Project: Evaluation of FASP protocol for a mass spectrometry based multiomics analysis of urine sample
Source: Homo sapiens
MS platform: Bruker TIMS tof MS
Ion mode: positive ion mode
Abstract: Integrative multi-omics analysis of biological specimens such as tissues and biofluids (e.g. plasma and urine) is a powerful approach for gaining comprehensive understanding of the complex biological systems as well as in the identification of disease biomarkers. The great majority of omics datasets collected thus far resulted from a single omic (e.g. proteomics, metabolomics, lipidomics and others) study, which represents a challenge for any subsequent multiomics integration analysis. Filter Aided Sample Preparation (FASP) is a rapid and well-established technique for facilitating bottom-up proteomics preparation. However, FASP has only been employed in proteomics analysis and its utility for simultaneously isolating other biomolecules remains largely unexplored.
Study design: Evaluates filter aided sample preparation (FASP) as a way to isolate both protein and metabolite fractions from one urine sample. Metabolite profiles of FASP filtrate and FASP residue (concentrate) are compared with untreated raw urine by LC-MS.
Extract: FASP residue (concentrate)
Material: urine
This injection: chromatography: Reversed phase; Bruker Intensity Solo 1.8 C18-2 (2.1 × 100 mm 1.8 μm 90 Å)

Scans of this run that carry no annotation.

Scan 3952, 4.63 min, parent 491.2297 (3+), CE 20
<peaks>
60.0442 = 999
585.7861 = 852
586.2881 = 719
70.0644 = 557
106.0486 = 499
129.1008 = 405
204.0845 = 343
301.1155 = 318
126.0546 = 293
346.2044 = 287
</peaks>

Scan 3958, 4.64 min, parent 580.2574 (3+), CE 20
<peaks>
274.0891 = 999
70.0642 = 830
116.0696 = 558
173.0901 = 497
727.3184 = 465
171.0753 = 451
86.0591 = 411
574.2549 = 394
812.3469 = 365
287.0984 = 333
</peaks>

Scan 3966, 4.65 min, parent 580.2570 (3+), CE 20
<peaks>
274.0897 = 999
70.0641 = 530
292.0996 = 526
116.0701 = 465
727.8174 = 445
286.1371 = 367
60.0444 = 282
129.1017 = 230
580.2584 = 221
86.0597 = 218
</peaks>

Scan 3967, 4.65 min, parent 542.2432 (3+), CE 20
<peaks>
670.3011 = 999
536.2430 = 699
116.0700 = 685
86.0593 = 651
44.0488 = 599
670.8043 = 573
61.0291 = 542
70.0651 = 524
286.1396 = 520
755.8334 = 505
</peaks>

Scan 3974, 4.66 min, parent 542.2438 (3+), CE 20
<peaks>
116.0689 = 999
173.0538 = 947
670.2950 = 928
755.3328 = 896
70.0654 = 778
670.7975 = 567
44.0493 = 552
86.0597 = 520
548.7546 = 476
129.1008 = 459
</peaks>

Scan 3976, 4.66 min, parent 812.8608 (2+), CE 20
<peaks>
812.8624 = 999
691.3220 = 252
116.0687 = 203
299.1702 = 129
129.1016 = 118
186.1210 = 116
286.1392 = 115
672.6281 = 98
755.3276 = 91
138.0535 = 89
</peaks>

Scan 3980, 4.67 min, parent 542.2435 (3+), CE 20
<peaks>
670.2934 = 999
670.7958 = 853
70.0646 = 747
755.3269 = 725
548.7556 = 689
116.0693 = 684
755.8320 = 658
86.0592 = 579
173.0543 = 550
44.0488 = 536
</peaks>

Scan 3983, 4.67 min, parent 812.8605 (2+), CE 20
<peaks>
812.8629 = 999
286.1385 = 129
625.2788 = 124
299.1693 = 121
129.1017 = 81
173.0545 = 78
188.1030 = 75
216.0969 = 71
84.0794 = 62
366.1315 = 61
</peaks>

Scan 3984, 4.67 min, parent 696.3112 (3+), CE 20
<peaks>
696.3107 = 999
694.6459 = 91
70.0645 = 87
171.0748 = 79
44.0495 = 78
187.1091 = 76
690.6412 = 69
569.2391 = 66
209.0906 = 64
173.0901 = 59
</peaks>

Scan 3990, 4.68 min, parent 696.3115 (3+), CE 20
<peaks>
696.3109 = 999
110.0704 = 95
70.0649 = 89
697.9806 = 65
138.0524 = 60
129.1008 = 57
168.0624 = 49
121.0262 = 48
619.0099 = 46
44.0493 = 45
</peaks>

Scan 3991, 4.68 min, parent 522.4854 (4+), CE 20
<peaks>
70.0647 = 999
628.2764 = 473
628.9450 = 319
628.6101 = 255
187.1074 = 206
60.0443 = 184
44.0498 = 182
604.9454 = 172
605.6139 = 133
492.4803 = 123
</peaks>

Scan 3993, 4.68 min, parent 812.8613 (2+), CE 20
<peaks>
812.8617 = 999
814.3681 = 190
626.2804 = 122
129.1001 = 102
216.0960 = 86
470.2316 = 67
292.1011 = 65
391.1764 = 63
458.2002 = 60
634.2944 = 59
</peaks>

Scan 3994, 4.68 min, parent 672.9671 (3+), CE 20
<peaks>
672.9688 = 999
667.6323 = 135
210.0851 = 101
140.9837 = 89
791.8580 = 86
403.1954 = 82
43.0537 = 81
595.2774 = 81
335.6113 = 78
675.6368 = 78
</peaks>

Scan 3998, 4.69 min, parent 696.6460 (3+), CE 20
<peaks>
696.6440 = 999
70.0645 = 201
292.1011 = 79
129.1009 = 76
187.1067 = 56
694.6424 = 51
312.1317 = 44
56.0486 = 42
386.6598 = 42
701.4040 = 40
</peaks>

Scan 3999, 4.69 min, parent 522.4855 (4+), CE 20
<peaks>
70.0643 = 999
628.6083 = 696
628.2766 = 500
44.0491 = 488
628.9450 = 346
60.0439 = 280
86.0596 = 243
630.2880 = 215
605.2819 = 201
622.2772 = 168
</peaks>

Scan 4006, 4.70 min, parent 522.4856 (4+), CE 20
<peaks>
70.0648 = 999
628.9439 = 332
628.2766 = 253
628.6118 = 230
187.1075 = 200
629.9520 = 184
173.0908 = 165
44.0489 = 164
629.6169 = 146
56.0489 = 145
</peaks>

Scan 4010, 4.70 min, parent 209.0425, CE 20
<peaks>
192.1038 = 999
45.0347 = 916
81.0434 = 678
165.1008 = 630
67.0542 = 595
71.0848 = 571
59.0493 = 559
163.0954 = 511
167.0426 = 511
107.0607 = 476
</peaks>

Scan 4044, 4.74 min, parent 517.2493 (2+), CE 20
<peaks>
473.2594 = 999
70.0644 = 480
473.7616 = 370
474.2637 = 353
239.0991 = 299
430.2455 = 248
399.7314 = 215
138.0490 = 212
44.0493 = 207
112.0847 = 194
</peaks>

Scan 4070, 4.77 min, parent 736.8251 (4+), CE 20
<peaks>
736.8242 = 999
183.0510 = 207
589.6628 = 165
286.0815 = 158
647.2700 = 154
286.1374 = 145
348.1334 = 142
768.6006 = 142
186.0854 = 138
284.1367 = 133
</peaks>

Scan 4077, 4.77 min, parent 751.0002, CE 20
<peaks>
751.0009 = 999
70.0644 = 211
189.0835 = 181
286.1366 = 125
274.0878 = 112
226.0782 = 83
689.3057 = 83
129.0997 = 73
394.1346 = 64
685.3737 = 64
</peaks>

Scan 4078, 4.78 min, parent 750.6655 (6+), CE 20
<peaks>
750.6662 = 999
189.0864 = 133
754.3345 = 90
313.1276 = 87
141.0643 = 86
301.1129 = 83
586.2437 = 81
752.6661 = 80
155.0795 = 79
367.1215 = 78
</peaks>

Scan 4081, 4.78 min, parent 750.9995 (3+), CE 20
<peaks>
750.9999 = 999
754.8344 = 133
754.5831 = 130
286.1379 = 110
283.1000 = 72
171.0780 = 61
754.3382 = 61
183.0473 = 54
689.3045 = 49
722.8167 = 47
</peaks>

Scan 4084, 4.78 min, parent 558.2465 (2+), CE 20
<peaks>
558.2453 = 999
70.0642 = 664
492.7184 = 239
887.3777 = 239
233.1107 = 206
155.0794 = 205
229.1196 = 194
646.6271 = 170
514.7336 = 169
60.0431 = 164
</peaks>

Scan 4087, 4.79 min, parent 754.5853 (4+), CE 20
<peaks>
754.5854 = 999
756.3317 = 702
756.6626 = 291
189.0845 = 203
70.0655 = 195
316.0907 = 158
615.4720 = 128
271.6259 = 125
573.2342 = 125
756.9957 = 115
</peaks>

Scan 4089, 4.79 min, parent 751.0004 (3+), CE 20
<peaks>
750.9998 = 999
189.0860 = 157
286.1360 = 87
209.0516 = 65
754.5906 = 63
130.0472 = 61
349.1125 = 61
70.0647 = 60
226.0795 = 51
187.0685 = 49
</peaks>

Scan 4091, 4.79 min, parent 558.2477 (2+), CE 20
<peaks>
558.2477 = 999
70.0646 = 616
887.3800 = 312
559.7520 = 219
444.1922 = 195
233.1099 = 190
130.0486 = 151
71.0674 = 140
86.0586 = 137
549.7453 = 137
</peaks>

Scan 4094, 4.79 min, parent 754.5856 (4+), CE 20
<peaks>
754.5851 = 999
756.6671 = 540
756.3306 = 393
756.9951 = 215
615.8738 = 140
70.0649 = 139
751.9996 = 139
141.0672 = 126
212.0981 = 123
757.3344 = 123
</peaks>

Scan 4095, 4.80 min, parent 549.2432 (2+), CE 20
<peaks>
549.2408 = 999
70.0648 = 922
115.0865 = 729
229.1156 = 690
513.7208 = 613
399.1797 = 517
699.3051 = 488
514.2232 = 463
189.0861 = 372
274.0894 = 372
</peaks>

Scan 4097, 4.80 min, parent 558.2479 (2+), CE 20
<peaks>
558.2470 = 999
70.0648 = 961
229.1170 = 563
492.7188 = 222
887.3793 = 208
108.0422 = 153
155.0801 = 136
183.0739 = 120
143.0812 = 103
173.0924 = 102
</peaks>

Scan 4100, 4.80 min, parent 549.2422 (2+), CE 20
<peaks>
549.2413 = 999
70.0648 = 890
229.1158 = 569
869.3598 = 297
399.1807 = 277
513.7218 = 256
484.2121 = 221
514.2224 = 156
257.1101 = 152
699.3086 = 152
</peaks>

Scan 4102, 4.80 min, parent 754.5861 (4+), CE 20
<peaks>
754.5868 = 999
756.3295 = 742
204.0850 = 452
189.0854 = 282
70.0629 = 247
756.6666 = 203
757.0085 = 200
584.9695 = 180
187.1058 = 173
144.2179 = 158
</peaks>

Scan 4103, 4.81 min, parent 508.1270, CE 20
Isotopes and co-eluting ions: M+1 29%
<peaks>
183.0499 = 999
326.0845 = 322
150.0536 = 288
184.0524 = 53
166.0236 = 52
140.0444 = 49
327.0892 = 49
290.1318 = 42
168.0244 = 22
70.0653 = 22
</peaks>

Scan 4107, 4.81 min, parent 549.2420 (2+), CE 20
<peaks>
549.2422 = 999
70.0645 = 575
229.1149 = 550
483.7125 = 376
513.7220 = 267
44.0487 = 235
129.1011 = 200
550.7484 = 190
399.1836 = 177
136.0587 = 146
</peaks>

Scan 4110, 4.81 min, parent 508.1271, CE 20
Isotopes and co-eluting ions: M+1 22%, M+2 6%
<peaks>
183.0503 = 999
326.0850 = 402
150.0532 = 289
184.0526 = 90
327.0862 = 68
140.0430 = 52
182.0649 = 51
166.0240 = 34
122.0594 = 31
165.0418 = 28
</peaks>

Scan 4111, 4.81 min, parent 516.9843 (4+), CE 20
<peaks>
70.0650 = 999
555.6077 = 797
129.1012 = 691
84.0793 = 656
593.6143 = 535
650.9625 = 528
651.2938 = 521
465.7087 = 485
183.0508 = 460
173.0900 = 432
</peaks>

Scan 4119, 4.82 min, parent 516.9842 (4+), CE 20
<peaks>
611.2975 = 999
44.0494 = 937
70.0642 = 846
593.9495 = 714
650.9612 = 673
87.0540 = 533
611.7996 = 495
612.3060 = 483
632.2867 = 479
114.0527 = 450
</peaks>

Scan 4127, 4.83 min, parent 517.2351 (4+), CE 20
<peaks>
611.2983 = 999
611.7976 = 690
555.6058 = 521
116.0699 = 469
70.0651 = 417
228.0617 = 397
44.0493 = 392
508.7191 = 389
626.2848 = 373
508.4698 = 356
</peaks>

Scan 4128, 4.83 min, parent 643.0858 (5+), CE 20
<peaks>
643.0867 = 999
70.0651 = 167
779.5978 = 94
86.0597 = 73
129.1016 = 67
168.0632 = 63
645.9982 = 59
623.6714 = 55
240.0946 = 51
274.0892 = 48
</peaks>

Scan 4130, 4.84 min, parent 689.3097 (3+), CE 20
<peaks>
689.3093 = 999
70.0651 = 362
687.6497 = 293
687.3096 = 199
172.0681 = 161
685.6414 = 136
138.0538 = 129
129.1008 = 128
691.3535 = 113
472.8232 = 108
</peaks>

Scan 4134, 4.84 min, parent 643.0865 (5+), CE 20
<peaks>
643.0845 = 999
70.0642 = 483
86.0597 = 159
171.0747 = 129
624.0772 = 113
516.9747 = 109
779.0861 = 103
44.0486 = 87
189.0860 = 85
230.1119 = 83
</peaks>

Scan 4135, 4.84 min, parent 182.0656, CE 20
<peaks>
42.0341 = 999
182.0672 = 276
43.0291 = 219
165.0389 = 154
68.0241 = 144
140.0445 = 143
112.0490 = 136
69.0442 = 127
167.0424 = 127
57.0200 = 101
</peaks>

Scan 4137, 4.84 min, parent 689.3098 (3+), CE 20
<peaks>
689.3109 = 999
691.3021 = 212
549.2414 = 119
691.6392 = 113
687.6471 = 99
332.1247 = 98
814.3765 = 95
366.1381 = 90
173.0885 = 89
754.3389 = 87
</peaks>

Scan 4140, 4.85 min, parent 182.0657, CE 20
<peaks>
42.0335 = 999
167.0427 = 797
182.0659 = 531
43.0292 = 450
69.0445 = 248
165.0399 = 237
43.0183 = 202
55.0546 = 154
41.0386 = 118
166.0229 = 104
</peaks>

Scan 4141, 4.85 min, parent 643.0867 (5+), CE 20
<peaks>
643.0873 = 999
143.0793 = 151
70.0649 = 118
171.0749 = 87
779.0932 = 61
623.6769 = 58
44.0499 = 49
60.0440 = 44
194.0904 = 42
56.0488 = 39
</peaks>

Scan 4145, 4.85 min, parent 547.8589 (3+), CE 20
<peaks>
70.0646 = 999
549.7455 = 578
229.1168 = 312
483.7126 = 269
547.8597 = 252
130.0481 = 195
514.2247 = 190
185.0899 = 185
399.1855 = 182
713.7767 = 174
</peaks>

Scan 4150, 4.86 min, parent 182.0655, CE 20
<peaks>
182.0661 = 999
42.0339 = 881
43.0291 = 701
167.0432 = 594
69.0452 = 269
140.0446 = 218
137.0444 = 185
43.0172 = 165
44.0126 = 154
68.0237 = 149
</peaks>

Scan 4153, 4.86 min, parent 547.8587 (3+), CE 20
<peaks>
70.0653 = 999
549.7424 = 589
44.0489 = 436
547.8602 = 430
542.1830 = 350
86.0596 = 320
263.0823 = 307
483.7155 = 282
550.2438 = 279
513.7255 = 237
</peaks>

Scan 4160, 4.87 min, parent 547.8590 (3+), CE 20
<peaks>
70.0649 = 999
547.8584 = 934
263.0838 = 858
229.1159 = 849
129.1013 = 828
549.7439 = 675
542.5175 = 579
84.0446 = 486
399.1830 = 483
44.0492 = 473
</peaks>

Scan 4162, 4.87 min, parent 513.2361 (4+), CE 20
<peaks>
129.1005 = 999
182.0654 = 965
550.2753 = 965
603.3016 = 881
603.8010 = 701
70.0644 = 686
504.4692 = 568
127.0490 = 557
550.6058 = 553
645.6258 = 530
</peaks>

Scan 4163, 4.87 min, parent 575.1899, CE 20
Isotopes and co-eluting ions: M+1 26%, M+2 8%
<peaks>
152.0554 = 999
153.0601 = 115
575.1825 = 73
573.5501 = 59
135.0294 = 59
532.7756 = 50
55.0179 = 46
243.0726 = 42
56.0496 = 39
523.2418 = 39
</peaks>

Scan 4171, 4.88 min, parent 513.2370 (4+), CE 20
<peaks>
182.0656 = 999
70.0647 = 692
645.6297 = 606
588.6102 = 560
626.9579 = 548
129.0999 = 465
130.0479 = 445
499.9705 = 405
588.2842 = 396
648.9664 = 390
</peaks>

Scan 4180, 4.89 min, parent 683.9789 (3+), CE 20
<peaks>
683.9799 = 999
186.1218 = 115
643.0901 = 107
124.0379 = 93
129.1034 = 83
44.0495 = 73
678.9615 = 71
182.0650 = 68
760.4171 = 67
806.3762 = 67
</peaks>

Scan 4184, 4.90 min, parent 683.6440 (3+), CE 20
<peaks>
683.6434 = 999
70.0645 = 66
677.9787 = 65
173.0894 = 63
671.9705 = 58
678.6342 = 57
286.1402 = 48
186.1226 = 47
173.0540 = 44
603.8034 = 42
</peaks>

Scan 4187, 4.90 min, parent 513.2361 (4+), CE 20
<peaks>
182.0660 = 999
167.0549 = 462
70.0646 = 399
504.4751 = 237
645.6320 = 235
129.1019 = 217
44.0496 = 210
402.5356 = 193
167.0411 = 164
603.2987 = 163
</peaks>

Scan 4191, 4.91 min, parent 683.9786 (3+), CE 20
<peaks>
683.9795 = 999
127.0481 = 65
129.1002 = 61
271.0897 = 53
643.0867 = 53
70.0643 = 46
43.0175 = 43
255.1023 = 42
70.0291 = 39
186.1228 = 34
</peaks>

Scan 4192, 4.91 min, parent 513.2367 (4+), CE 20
<peaks>
182.0664 = 999
70.0646 = 427
603.2990 = 294
167.0548 = 269
645.9667 = 260
44.0496 = 253
550.2780 = 248
603.7997 = 234
646.3001 = 221
588.2833 = 205
</peaks>

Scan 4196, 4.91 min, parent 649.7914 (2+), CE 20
<peaks>
649.7920 = 999
201.0852 = 133
70.0708 = 122
651.3023 = 121
230.1112 = 120
70.0642 = 116
258.1078 = 116
173.0883 = 113
648.0933 = 100
489.2067 = 99
</peaks>

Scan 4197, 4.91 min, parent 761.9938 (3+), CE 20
<peaks>
189.0852 = 999
1048.4454 = 260
190.0887 = 256
694.3099 = 230
675.2921 = 214
257.1225 = 201
243.1069 = 188
171.0742 = 175
693.9760 = 162
1048.9492 = 123
</peaks>

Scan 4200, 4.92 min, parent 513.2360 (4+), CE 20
<peaks>
182.0656 = 999
603.3009 = 600
129.1013 = 390
44.0496 = 372
167.0554 = 355
70.0647 = 312
645.6310 = 308
588.6148 = 292
588.9479 = 243
603.8015 = 240
</peaks>

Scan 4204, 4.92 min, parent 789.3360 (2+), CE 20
<peaks>
274.0898 = 999
630.3506 = 562
292.1009 = 435
644.2915 = 406
643.7877 = 320
167.0324 = 278
275.0933 = 253
834.4327 = 248
833.4324 = 229
197.0432 = 205
</peaks>

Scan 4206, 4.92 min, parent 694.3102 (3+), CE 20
<peaks>
171.0760 = 999
883.8992 = 907
883.4009 = 824
159.0759 = 811
315.1288 = 788
589.2675 = 692
187.0708 = 626
589.9403 = 580
244.0907 = 557
589.6051 = 537
</peaks>

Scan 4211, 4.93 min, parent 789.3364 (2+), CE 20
<peaks>
274.0901 = 999
292.1003 = 506
833.4250 = 317
643.7897 = 296
644.2905 = 228
834.4343 = 201
630.3529 = 178
239.1482 = 164
631.3520 = 162
121.0283 = 161
</peaks>

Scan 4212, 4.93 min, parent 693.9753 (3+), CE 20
<peaks>
315.1273 = 999
187.0701 = 939
244.0920 = 899
693.9745 = 707
70.0649 = 687
883.4081 = 654
883.9052 = 654
589.6031 = 623
171.0753 = 617
589.2667 = 590
</peaks>

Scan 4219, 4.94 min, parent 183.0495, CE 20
<peaks>
43.0291 = 999
155.0547 = 210
183.0491 = 166
55.0284 = 147
53.0134 = 102
70.0384 = 94
53.0385 = 77
44.0133 = 68
126.0289 = 68
42.0338 = 66
</peaks>

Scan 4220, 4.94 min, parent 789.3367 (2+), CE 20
<peaks>
274.0902 = 999
292.1004 = 672
833.4275 = 586
630.3524 = 482
643.7897 = 338
197.0423 = 276
275.0919 = 273
644.2971 = 248
834.4299 = 202
789.3362 = 200
</peaks>

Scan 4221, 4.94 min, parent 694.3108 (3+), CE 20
<peaks>
315.1282 = 999
187.0699 = 622
171.0748 = 581
244.0903 = 571
883.9023 = 543
589.2706 = 446
883.4070 = 424
589.9370 = 380
589.6047 = 282
129.1012 = 278
</peaks>

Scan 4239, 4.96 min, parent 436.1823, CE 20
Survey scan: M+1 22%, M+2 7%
<peaks>
436.1822 = 999
306.0717 = 756
118.0296 = 646
120.0094 = 646
305.0877 = 497
184.0724 = 469
132.0093 = 453
260.0596 = 436
262.1048 = 414
191.0437 = 397
</peaks>

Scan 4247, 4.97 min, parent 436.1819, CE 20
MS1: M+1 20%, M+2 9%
<peaks>
171.0092 = 999
146.0258 = 929
44.0495 = 615
246.1450 = 602
191.0466 = 557
419.1543 = 525
88.0410 = 468
436.1801 = 461
137.0591 = 455
242.0583 = 448
</peaks>

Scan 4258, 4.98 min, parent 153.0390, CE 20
<peaks>
43.0286 = 999
53.0130 = 551
69.0064 = 348
55.0286 = 292
126.0909 = 272
53.0025 = 220
40.0192 = 200
43.0197 = 196
136.0140 = 196
70.0644 = 184
</peaks>

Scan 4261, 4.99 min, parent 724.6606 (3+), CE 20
<peaks>
724.6601 = 999
171.0740 = 205
174.0887 = 191
892.9185 = 186
718.6641 = 150
216.1292 = 145
226.1502 = 136
388.1457 = 136
274.0875 = 133
202.0768 = 124
</peaks>

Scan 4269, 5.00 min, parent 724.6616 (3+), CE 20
<peaks>
724.6608 = 999
171.0742 = 298
892.4193 = 257
388.1440 = 183
202.0812 = 161
129.1030 = 139
174.0854 = 133
169.1325 = 128
442.2280 = 117
183.0508 = 111
</peaks>

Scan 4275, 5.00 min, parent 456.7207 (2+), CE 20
<peaks>
70.0645 = 999
187.1088 = 386
69.0694 = 235
244.1276 = 206
239.0999 = 182
213.1223 = 161
256.1257 = 161
97.0281 = 151
129.1010 = 145
471.5001 = 140
</peaks>

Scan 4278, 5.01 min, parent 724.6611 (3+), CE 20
<peaks>
724.6590 = 999
202.0803 = 354
892.4149 = 311
892.9210 = 236
442.2274 = 196
388.1430 = 186
690.3199 = 127
272.1556 = 123
371.1171 = 123
197.1267 = 113
</peaks>

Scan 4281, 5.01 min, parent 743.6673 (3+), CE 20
<peaks>
743.6684 = 999
171.0748 = 225
737.3269 = 201
271.0976 = 135
892.9219 = 132
445.1627 = 128
741.6668 = 125
735.6602 = 118
683.9801 = 116
442.2248 = 114
</peaks>

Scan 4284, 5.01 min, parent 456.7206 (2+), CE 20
<peaks>
70.0649 = 999
187.1044 = 514
68.0490 = 235
454.2276 = 235
110.0716 = 223
357.1720 = 213
239.0976 = 194
708.3250 = 175
127.0844 = 172
196.1061 = 167
</peaks>

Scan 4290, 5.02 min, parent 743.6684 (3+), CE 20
<peaks>
743.6668 = 999
892.4199 = 227
171.0753 = 224
70.0648 = 154
129.1024 = 127
892.9035 = 100
738.0054 = 97
286.1377 = 95
741.9904 = 92
226.1528 = 87
</peaks>

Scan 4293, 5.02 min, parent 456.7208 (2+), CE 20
<peaks>
70.0648 = 999
187.1062 = 360
454.2223 = 246
726.3387 = 210
515.1945 = 170
364.6736 = 165
194.0257 = 163
459.2146 = 159
197.0345 = 152
303.6408 = 139
</peaks>

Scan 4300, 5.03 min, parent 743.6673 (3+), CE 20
<peaks>
743.6674 = 999
741.6589 = 300
445.1644 = 227
892.4138 = 125
892.9232 = 105
893.4208 = 101
187.0688 = 96
703.6439 = 92
70.0653 = 87
737.9987 = 87
</peaks>

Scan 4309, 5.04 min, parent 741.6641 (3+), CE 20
<peaks>
743.6664 = 999
743.9991 = 802
741.6625 = 712
743.3342 = 625
892.4168 = 444
892.9198 = 302
70.0648 = 282
171.0743 = 240
367.1496 = 240
744.3336 = 223
</peaks>

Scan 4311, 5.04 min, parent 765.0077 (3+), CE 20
<peaks>
765.0077 = 999
70.0659 = 527
367.1488 = 430
357.1690 = 415
187.1050 = 405
286.1354 = 394
187.0699 = 337
44.0499 = 301
244.1273 = 301
485.2317 = 286
</peaks>

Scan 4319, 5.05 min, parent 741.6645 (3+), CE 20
<peaks>
743.3311 = 999
743.6691 = 958
741.6636 = 947
743.9991 = 927
286.1376 = 470
367.1475 = 463
70.0652 = 446
44.0496 = 439
383.1895 = 392
744.3323 = 265
</peaks>

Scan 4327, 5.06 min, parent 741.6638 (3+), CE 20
<peaks>
743.6651 = 999
741.6675 = 645
70.0643 = 640
743.9987 = 602
367.1451 = 329
129.1007 = 317
286.1359 = 294
743.3318 = 294
230.0784 = 255
187.0697 = 231
</peaks>

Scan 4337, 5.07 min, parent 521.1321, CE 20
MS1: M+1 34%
<peaks>
167.0559 = 999
120.0794 = 937
186.0747 = 696
189.0884 = 651
269.1221 = 642
456.7078 = 633
312.0684 = 606
506.1695 = 598
166.0853 = 562
190.0814 = 553
</peaks>

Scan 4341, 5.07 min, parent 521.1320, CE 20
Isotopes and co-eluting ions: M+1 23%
<peaks>
120.0805 = 999
70.0655 = 840
169.1314 = 611
452.6725 = 602
518.9615 = 555
312.0685 = 547
440.3876 = 539
56.0487 = 507
241.0289 = 460
164.0335 = 452
</peaks>

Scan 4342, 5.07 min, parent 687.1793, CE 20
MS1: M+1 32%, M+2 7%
<peaks>
189.0365 = 999
355.0835 = 463
190.0403 = 77
207.0471 = 42
367.1451 = 42
356.0864 = 42
187.0686 = 18
439.1882 = 18
197.0479 = 16
171.0743 = 15
</peaks>

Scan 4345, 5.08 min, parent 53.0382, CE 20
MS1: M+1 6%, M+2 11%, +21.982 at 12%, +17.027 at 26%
<peaks>
46.1530 = 999
</peaks>

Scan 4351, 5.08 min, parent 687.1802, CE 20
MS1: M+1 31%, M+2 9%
<peaks>
189.0370 = 999
355.0852 = 500
190.0382 = 56
685.3149 = 39
356.0849 = 35
368.1495 = 28
70.0649 = 25
367.1493 = 24
230.0787 = 21
207.0504 = 20
</peaks>

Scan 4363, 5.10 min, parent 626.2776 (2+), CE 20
<peaks>
626.2791 = 999
286.1337 = 229
70.0637 = 196
367.1474 = 142
383.1855 = 131
627.7780 = 113
44.0500 = 84
173.0905 = 82
151.0603 = 81
413.1205 = 74
</peaks>

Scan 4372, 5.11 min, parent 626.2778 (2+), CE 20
<peaks>
626.2773 = 999
70.0648 = 169
173.0904 = 94
286.1369 = 72
699.2963 = 53
116.0694 = 48
286.1001 = 43
314.6341 = 41
568.7470 = 39
841.3679 = 38
</peaks>

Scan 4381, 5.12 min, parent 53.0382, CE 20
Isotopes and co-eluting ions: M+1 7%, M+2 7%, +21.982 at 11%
<peaks>
53.0380 = 999
51.0187 = 976
</peaks>

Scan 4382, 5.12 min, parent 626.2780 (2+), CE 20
<peaks>
626.2788 = 999
70.0643 = 228
569.2484 = 55
627.7875 = 52
171.0753 = 52
553.2602 = 52
286.1378 = 51
555.2625 = 51
143.0800 = 46
383.1866 = 46
</peaks>

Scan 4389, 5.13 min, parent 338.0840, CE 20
<peaks>
162.0541 = 999
144.0430 = 523
150.0520 = 182
163.0576 = 164
173.1262 = 115
338.0840 = 94
122.0597 = 92
116.0480 = 74
120.0791 = 61
131.1161 = 45
</peaks>

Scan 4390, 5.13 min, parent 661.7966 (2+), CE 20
<peaks>
661.7957 = 999
70.0642 = 187
663.3013 = 138
187.1066 = 118
244.1280 = 83
157.0958 = 69
413.1217 = 68
663.8001 = 52
152.0543 = 49
869.3566 = 45
</peaks>

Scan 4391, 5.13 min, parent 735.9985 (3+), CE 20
<peaks>
735.9989 = 999
286.1361 = 305
70.0645 = 276
383.1904 = 212
918.4200 = 209
912.3987 = 175
372.1476 = 154
44.0481 = 145
961.4294 = 144
187.0695 = 140
</peaks>

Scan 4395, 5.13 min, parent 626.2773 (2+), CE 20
<peaks>
626.2774 = 999
286.1378 = 225
70.0647 = 181
383.1910 = 134
627.7786 = 112
171.0742 = 90
553.2568 = 73
590.7570 = 72
143.0807 = 70
699.3025 = 65
</peaks>

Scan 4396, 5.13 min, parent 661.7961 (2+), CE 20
<peaks>
661.7959 = 999
70.0653 = 193
166.0719 = 97
187.1062 = 94
663.2983 = 82
624.2950 = 53
625.2976 = 53
483.7124 = 49
68.0489 = 47
244.1283 = 47
</peaks>

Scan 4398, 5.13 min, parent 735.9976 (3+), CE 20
<peaks>
735.9972 = 999
70.0649 = 420
383.1887 = 274
243.1083 = 218
286.1358 = 198
626.2811 = 178
261.1179 = 163
697.9843 = 161
244.0903 = 159
159.0743 = 152
</peaks>

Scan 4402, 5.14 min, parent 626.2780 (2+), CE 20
<peaks>
626.2770 = 999
699.2994 = 177
173.0898 = 175
70.0647 = 146
286.1365 = 140
116.0699 = 126
569.2460 = 109
383.1894 = 108
553.2543 = 108
171.0754 = 103
</peaks>

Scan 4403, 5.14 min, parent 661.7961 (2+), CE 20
<peaks>
661.7947 = 999
70.0648 = 242
187.1058 = 133
171.0745 = 93
663.3028 = 90
699.2958 = 80
244.1275 = 72
454.2237 = 64
44.0488 = 62
357.1746 = 51
</peaks>

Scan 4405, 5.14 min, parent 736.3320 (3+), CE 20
<peaks>
736.3329 = 999
129.1021 = 393
383.1900 = 374
116.0693 = 371
286.1375 = 348
730.6646 = 296
70.0648 = 218
126.0542 = 179
912.4060 = 173
729.9960 = 162
</peaks>

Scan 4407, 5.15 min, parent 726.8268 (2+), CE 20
<peaks>
726.8260 = 999
173.0905 = 95
258.1060 = 88
171.0751 = 85
274.0892 = 81
383.1938 = 74
728.3301 = 73
383.1549 = 69
201.0878 = 66
292.1013 = 60
</peaks>

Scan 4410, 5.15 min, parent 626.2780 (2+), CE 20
<peaks>
626.2768 = 999
383.1909 = 127
286.1359 = 123
553.2626 = 73
173.0888 = 62
568.7470 = 60
699.2924 = 56
116.0689 = 54
627.7836 = 49
483.7133 = 43
</peaks>

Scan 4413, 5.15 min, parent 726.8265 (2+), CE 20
<peaks>
726.8270 = 999
173.0901 = 151
728.3265 = 137
383.1896 = 134
171.0737 = 129
258.1052 = 113
327.1279 = 106
230.1129 = 89
201.0850 = 79
204.0860 = 78
</peaks>

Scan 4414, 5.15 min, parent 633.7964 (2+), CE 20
<peaks>
633.7960 = 999
635.7814 = 291
70.0647 = 234
173.0914 = 183
171.0744 = 143
636.2881 = 122
590.7813 = 113
155.0811 = 109
166.0696 = 101
631.8838 = 91
</peaks>

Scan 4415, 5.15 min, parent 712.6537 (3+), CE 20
<peaks>
286.1376 = 999
712.6531 = 891
673.9647 = 703
70.0646 = 652
877.3880 = 616
116.0693 = 600
44.0482 = 548
383.1901 = 539
186.0856 = 400
173.0913 = 396
</peaks>

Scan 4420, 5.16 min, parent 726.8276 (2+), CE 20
<peaks>
726.8268 = 999
258.1057 = 181
383.1877 = 169
171.0748 = 137
201.0857 = 136
70.0646 = 132
173.0906 = 117
728.3303 = 117
286.1385 = 83
327.1288 = 61
</peaks>

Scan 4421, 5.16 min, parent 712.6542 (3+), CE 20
<peaks>
70.0646 = 999
286.1367 = 781
712.6542 = 765
877.3835 = 407
274.0880 = 322
116.0681 = 312
925.4090 = 294
383.1910 = 277
166.0707 = 244
101.0723 = 215
</peaks>

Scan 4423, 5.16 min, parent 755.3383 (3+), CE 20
<peaks>
755.3375 = 999
383.1873 = 196
204.0823 = 166
292.0984 = 145
44.0491 = 141
101.0690 = 141
626.2789 = 141
796.0616 = 137
716.6284 = 134
746.6699 = 123
</peaks>

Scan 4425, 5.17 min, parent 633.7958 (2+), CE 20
<peaks>
633.7975 = 999
635.7852 = 620
70.0649 = 408
533.7554 = 258
173.0905 = 208
129.1004 = 134
127.0852 = 121
636.2832 = 107
513.1732 = 105
298.1095 = 104
</peaks>

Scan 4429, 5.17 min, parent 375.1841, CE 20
<peaks>
147.0750 = 999
199.1060 = 983
201.1219 = 569
86.0952 = 412
130.0484 = 308
162.0913 = 299
44.0498 = 290
181.0943 = 188
163.0883 = 172
260.1584 = 149
</peaks>

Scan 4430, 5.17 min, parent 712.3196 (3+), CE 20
<peaks>
286.1400 = 999
173.0556 = 928
712.3188 = 870
70.0644 = 857
706.3220 = 817
634.2949 = 653
917.9183 = 537
383.1878 = 515
283.1360 = 462
876.8809 = 457
</peaks>

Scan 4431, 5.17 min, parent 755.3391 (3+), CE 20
<peaks>
755.3372 = 999
171.0767 = 337
143.0814 = 322
626.7763 = 274
189.0847 = 214
186.0723 = 202
383.1898 = 172
166.0660 = 170
626.2775 = 163
259.1071 = 161
</peaks>

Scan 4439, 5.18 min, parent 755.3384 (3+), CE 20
<peaks>
755.3395 = 999
70.0646 = 348
626.2812 = 302
383.1907 = 220
240.0944 = 184
720.1381 = 163
757.3427 = 157
96.0443 = 151
292.0986 = 151
173.0885 = 136
</peaks>

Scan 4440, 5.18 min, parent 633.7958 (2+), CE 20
<peaks>
633.7956 = 999
636.2864 = 238
492.7211 = 197
70.0655 = 183
635.7858 = 160
222.0774 = 140
742.5358 = 139
155.0810 = 136
181.1267 = 133
635.9510 = 118
</peaks>

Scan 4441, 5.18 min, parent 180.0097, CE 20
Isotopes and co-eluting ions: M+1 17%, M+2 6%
<peaks>
180.0060 = 999
42.0335 = 763
56.0486 = 666
136.0372 = 612
140.0560 = 612
55.0180 = 591
58.0646 = 591
135.0916 = 548
97.0094 = 516
65.0383 = 505
</peaks>

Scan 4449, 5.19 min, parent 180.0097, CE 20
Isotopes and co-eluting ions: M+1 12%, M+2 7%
<peaks>
53.0381 = 999
42.0365 = 561
180.0076 = 542
125.0710 = 523
43.0537 = 447
70.0641 = 447
137.0677 = 371
118.0546 = 333
57.0340 = 314
151.0831 = 295
</peaks>

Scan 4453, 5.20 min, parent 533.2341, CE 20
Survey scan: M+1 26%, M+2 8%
<peaks>
533.2338 = 999
70.0654 = 388
191.0807 = 162
436.1849 = 150
402.1429 = 119
288.0998 = 94
488.2099 = 89
171.0769 = 83
125.0701 = 81
515.2215 = 80
</peaks>

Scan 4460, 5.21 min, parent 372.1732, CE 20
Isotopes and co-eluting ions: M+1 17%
<peaks>
196.1423 = 999
112.0853 = 158
95.0589 = 125
197.1438 = 81
178.1319 = 64
179.1345 = 35
372.1720 = 30
196.0972 = 21
178.0852 = 17
45.0343 = 16
</peaks>
